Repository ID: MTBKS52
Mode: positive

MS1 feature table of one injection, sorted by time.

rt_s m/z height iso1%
1048 136.030 1.2e1 -
1049 638.650 5.7e1 -
1049 623.623 4.6e1 -
1049 637.643 3.8e1 -
1049 629.583 3.0e1 -
1049 539.537 3.0e1 -
1049 721.642 1.3e1 -
1049 522.508 3.5e1 -
1049 129.997 2.2e1 -
1049 639.560 2.0e1 -
1049 498.511 1.9e1 -
1050 630.596 4.7e1 -
1050 603.563 3.8e1 -
1050 540.551 3.6e1 -
1050 406.344 1.6e1 -
1050 605.581 4.6e1 -
1050 643.603 3.2e1 -
1050 615.557 3.2e1 -
1050 599.537 3.0e1 -
1050 570.601 2.0e1 -
1050 778.773 9.1e0 -
1051 550.548 4.8e1 -
1051 562.542 4.1e1 -
1051 575.534 3.2e1 -
1051 535.499 3.1e1 -
1051 712.676 2.4e1 -
1051 722.731 2.2e1 -
1051 701.669 2.0e1 -
1051 464.438 1.2e1 -
1051 515.420 9.1e0 -
1051 636.641 5.6e1 -
1051 621.619 5.3e1 -
1051 694.687 4.5e1 -
1051 554.569 4.2e1 -
1051 602.573 4.1e1 -
1051 581.585 3.8e1 -
1051 659.624 3.1e1 -
1051 571.514 2.4e1 -
1051 570.476 2.1e1 -
1051 215.134 1.9e1 -
1051 741.708 1.4e1 -
1051 490.455 1.1e1 -
1052 674.652 4.8e1 -
1052 273.178 3.9e1 -
1052 647.616 3.6e1 -
1052 579.576 3.4e1 -
1052 690.680 3.3e1 -
1052 740.672 1.8e1 -
1052 495.457 1.0e1 -
1052 646.633 5.5e1 -
1052 552.557 5.5e1 -
1052 588.549 4.1e1 -
1052 526.532 3.1e1 -
1052 573.518 2.8e1 -
1052 698.670 2.4e1 -
1053 616.583 4.9e1 -
1053 593.586 4.7e1 -
1053 551.537 2.8e1 -
1053 512.533 2.0e1 -
1053 618.599 5.5e1 -
1053 604.579 5.3e1 -
1053 635.626 4.7e1 -
1053 631.596 4.2e1 -
1053 603.574 3.7e1 -
1053 704.684 3.5e1 -
1053 506.478 2.0e1 -
1053 517.455 1.7e1 -
1053 530.482 1.6e1 -
1053 544.495 1.2e1 -
1054 610.626 5.6e1 -
1054 609.605 5.2e1 -
1054 666.685 4.5e1 -
1054 619.603 4.2e1 -
1054 735.688 2.6e1 -
1054 684.642 2.6e1 -
1054 541.553 2.0e1 -
1054 527.551 1.3e1 -
1054 124.093 1.0e1 -
1054 578.562 5.1e1 -
1054 675.638 3.0e1 -
1054 671.623 2.6e1 -
1055 658.620 5.2e1 -
1055 128.151 2.7e1 -
1055 167.162 2.6e1 -
1055 657.617 2.3e1 -
1055 482.472 1.6e1 -
1055 596.618 4.3e1 -
1055 130.166 1.7e1 -
1055 500.520 1.5e1 -
1056 624.641 5.3e1 -
1056 145.996 2.6e1 -
1056 587.524 2.5e1 -
1057 588.556 3.1e1 -
1057 145.988 2.1e1 -
1057 638.649 4.7e1 -
1057 540.561 4.0e1 -
1057 530.844 2.8e1 -
1057 735.708 1.9e1 -
1057 572.539 1.8e1 -
1058 548.516 4.1e1 -
